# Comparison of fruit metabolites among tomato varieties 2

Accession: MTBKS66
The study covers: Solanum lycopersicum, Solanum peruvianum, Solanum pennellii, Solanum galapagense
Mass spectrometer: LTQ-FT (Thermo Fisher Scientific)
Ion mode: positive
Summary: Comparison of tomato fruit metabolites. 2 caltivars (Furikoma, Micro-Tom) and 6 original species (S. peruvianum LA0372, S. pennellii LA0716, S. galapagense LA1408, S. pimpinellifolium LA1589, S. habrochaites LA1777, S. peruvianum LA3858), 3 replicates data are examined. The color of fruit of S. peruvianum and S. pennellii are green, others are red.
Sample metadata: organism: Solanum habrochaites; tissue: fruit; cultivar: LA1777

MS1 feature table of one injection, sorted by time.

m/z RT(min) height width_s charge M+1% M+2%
821.418 2.27 7.9e3 19 - - -
811.387 2.29 1.4e4 12 - - -
547.937 2.29 6.9e3 14 - - -
378.038 2.32 5.1e4 12 - - -
309.005 2.32 5.0e4 11 - - -
553.267 2.32 2.8e4 19 3 89 -
1140.663 2.34 9.9e3 53 - - -
267.952 2.40 3.9e4 9 - - -
236.184 2.40 2.9e4 15 - - -
810.937 2.42 3.1e4 39 - - -
1119.736 2.42 1.2e4 117 - - -
265.954 2.45 6.1e4 22 - - -
267.951 2.45 6.1e4 59 - - -
309.004 2.45 5.7e4 11 - - -
553.263 2.47 3.5e4 12 - - -
1361.266 2.47 1.4e4 17 - - -
265.951 2.47 7.0e3 43 - - -
1115.059 2.50 1.8e4 34 - - -
235.179 2.52 3.3e4 68 - - -
1115.072 2.52 1.2e4 42 - - -
376.035 2.52 9.5e3 17 - - -
377.042 2.52 6.8e3 9 - - -
810.381 2.55 5.0e4 12 2 79 -
811.438 2.55 1.6e4 11 - - -
313.993 2.55 1.5e4 25 - - -
1360.771 2.55 9.1e3 12 - - -
235.183 2.57 2.3e4 9 - - -
553.933 2.57 1.3e4 29 - - -
812.921 2.57 8.5e3 8 - - -
1124.648 2.57 7.9e3 22 - - -
311.002 2.65 6.2e4 36 - - -
265.954 2.65 5.3e4 17 - - -
309.005 2.65 5.3e4 17 - - -
834.914 2.65 1.9e4 23 - - -
611.277 2.65 1.1e4 6 - - -
821.410 2.65 7.4e3 28 - - -
307.990 2.65 6.7e3 36 - - -
1102.666 2.68 1.1e4 17 - - -
1123.644 2.68 6.9e3 31 - - -
1080.556 2.70 6.8e3 14 - - -
1218.565 2.78 1.7e4 11 - - -
312.999 2.94 1.6e4 15 - - -
267.951 2.96 6.1e4 36 - - -
265.954 2.96 6.1e4 20 - - -
539.616 2.96 1.3e4 17 - - -
540.614 2.99 2.7e4 9 - - -
1139.673 2.99 7.4e3 14 - - -
821.915 3.01 9.2e3 20 - - -
1218.577 3.04 1.4e4 17 - - -
376.042 3.06 5.4e4 11 - - -
1102.733 3.06 2.7e4 8 - - -
810.937 3.12 2.7e4 11 - - -
1140.667 3.12 9.8e3 28 - - -
1219.572 3.12 8.4e3 15 - - -
1361.271 3.14 1.2e4 9 - - -
821.413 3.14 8.6e3 29 - - -
1361.289 3.35 1.1e4 11 - - -
843.460 3.35 9.9e3 8 - - -
810.846 3.35 7.5e3 52 - - -
818.418 3.37 8.3e4 45 2 82 -
376.039 3.37 7.1e4 26 1 13 108
540.614 3.37 6.8e4 6 3 52 -
553.263 3.37 6.2e4 8 3 80 -
570.327 3.37 5.3e4 6 - - -
1123.687 3.37 3.9e4 128 - - -
311.992 3.37 3.7e4 11 - - -
415.199 3.37 3.4e4 6 - - -
380.034 3.37 3.0e4 12 - - -
312.999 3.37 2.8e4 12 - - -
269.948 3.37 2.7e4 28 - - -
1217.564 3.37 2.6e4 43 1 94 -
609.241 3.37 2.5e4 6 - - -
811.906 3.37 2.5e4 8 - - -
313.992 3.37 2.2e4 20 - - -
415.450 3.37 1.9e4 8 - - -
1114.563 3.37 1.9e4 11 1 68 -
834.415 3.37 1.8e4 28 - - -
625.279 3.37 1.7e4 17 - - -
830.397 3.37 1.4e4 25 - - -
376.035 3.37 1.3e4 39 - - -
558.589 3.37 1.3e4 25 3 76 -
378.031 3.37 1.2e4 6 - - -
553.287 3.37 1.1e4 11 - - -
311.998 3.40 1.2e4 26 - - -
1080.562 3.42 8.9e3 28 - - -
1217.577 3.45 2.0e4 20 - - -
1103.722 3.47 9.0e3 17 - - -
539.617 3.58 1.0e4 17 - - -
378.031 3.66 8.5e3 47 - - -
579.271 3.68 9.8e3 19 - - -
553.588 3.68 7.3e3 108 - - -
311.002 3.71 4.9e4 34 - - -
380.033 3.71 1.8e4 26 - - -
608.270 3.71 7.4e3 28 - - -
821.918 3.71 6.7e3 20 - - -
309.005 3.73 5.0e4 36 - - -
313.994 3.73 9.2e3 11 - - -
1114.575 3.78 8.1e3 23 - - -
812.927 3.89 8.6e3 22 - - -
309.995 3.91 6.6e4 14 - - -
265.954 3.94 5.7e4 37 - - -
311.992 3.94 1.8e4 17 - - -
377.043 3.94 1.0e4 16 - - -
1125.692 3.94 1.0e4 71 - - -
1103.721 3.97 1.0e4 33 - - -
265.954 4.02 4.0e4 9 - - -
810.884 4.04 3.9e4 5 - - -
376.041 4.07 4.9e4 14 - - -
380.036 4.07 1.1e4 19 - - -
553.602 4.10 2.5e4 19 - - -
376.039 4.17 5.3e4 71 1 18 -
269.948 4.17 1.9e4 23 - - -
821.916 4.17 8.8e3 28 - - -
359.749 4.17 7.2e3 12 - - -
378.036 4.20 6.3e4 28 - - -
558.587 4.20 7.0e3 12 - - -
269.809 4.23 8.4e3 9 - - -
641.272 4.23 7.0e3 11 - - -
1114.561 4.25 1.2e4 37 - - -
309.001 4.25 8.7e3 72 - - -
1218.558 4.38 1.9e4 11 - - -
611.277 4.38 1.0e4 107 - - -
1123.644 4.38 8.5e3 15 - - -
810.382 4.41 5.2e4 14 - - -
811.905 4.41 1.4e4 40 - - -
378.031 4.41 1.0e4 20 - - -
1360.769 4.41 9.8e3 8 1 117 -
553.253 4.41 9.5e3 12 - - -
810.345 4.41 9.1e3 15 2 86 -
1217.509 4.41 6.8e3 33 - - -
553.264 4.43 4.0e4 29 - - -
1124.692 4.43 2.7e4 92 - - -
312.999 4.43 1.6e4 61 - - -
1118.736 4.43 1.6e4 79 - - -
380.033 4.43 1.6e4 37 - - -
609.241 4.43 1.4e4 26 1 48 -
1140.665 4.43 1.3e4 71 - - -
379.039 4.43 1.0e4 25 - - -
843.460 4.43 8.7e3 23 - - -
1103.670 4.43 7.8e3 11 - - -
265.954 4.46 6.5e4 45 - - -
267.951 4.46 6.3e4 31 - - -
311.002 4.46 5.4e4 25 - - -
540.614 4.46 3.1e4 9 - - -
570.829 4.46 2.6e4 48 - - -
269.949 4.46 2.1e4 19 - - -
553.933 4.46 1.3e4 31 - - -
821.411 4.46 8.7e3 70 - - -
579.272 4.46 8.0e3 26 - - -
819.917 4.46 7.3e3 14 - - -
235.179 4.59 3.0e4 20 - - -
313.993 4.59 1.5e4 37 - - -
1102.664 4.59 1.1e4 22 - - -
309.005 4.61 4.8e4 8 - - -
821.915 4.66 6.6e3 12 - - -
1119.739 4.72 9.2e3 97 - - -
811.439 4.74 1.2e4 27 - - -
359.749 4.74 7.3e3 44 - - -
810.380 4.82 3.8e4 9 - - -
1080.895 4.82 7.8e3 42 - - -
818.898 4.82 7.6e3 31 - - -
359.753 4.95 7.9e3 12 - - -
309.005 4.98 6.2e4 40 - - -
269.949 4.98 1.7e4 47 - - -
313.993 4.98 1.4e4 23 - - -
611.279 4.98 1.3e4 27 - - -
830.397 4.98 1.1e4 34 - - -
377.042 4.98 8.7e3 28 - - -
1125.695 4.98 8.3e3 12 - - -
359.741 4.98 7.2e3 11 - - -
311.002 5.00 4.9e4 42 - - -
553.265 5.00 3.0e4 31 - - -
819.922 5.03 7.3e3 61 - - -
380.034 5.05 1.6e4 31 - - -
818.396 5.05 6.9e3 41 - - -
553.253 5.08 8.7e3 62 - - -
821.902 5.08 6.6e3 17 - - -
268.955 5.18 6.9e3 22 - - -
810.938 5.21 2.8e4 33 - - -
625.281 5.21 9.5e3 48 - - -
1115.568 5.24 1.1e4 34 - - -
579.272 5.24 8.2e3 30 - - -
415.700 5.24 6.6e3 20 - - -
1219.578 5.26 9.0e3 17 - - -
821.917 5.26 6.6e3 9 - - -
265.955 5.29 4.6e4 6 - - -
1080.567 5.29 8.0e3 19 - - -
378.039 5.42 5.5e4 8 - - -
818.921 5.47 6.0e4 44 - - -
540.950 5.47 2.4e4 14 - - -
1361.793 5.47 1.1e4 16 - - -
269.808 5.47 7.9e3 13 - - -
265.956 5.50 3.6e4 11 - - -
309.995 5.55 8.5e4 9 - - -
309.005 5.55 7.0e4 11 - - -
267.951 5.55 6.9e4 12 - - -
540.614 5.55 3.6e4 6 - - -
812.426 5.55 3.4e4 31 - - -
570.328 5.55 3.4e4 14 - - -
553.265 5.55 3.1e4 30 3 99 -
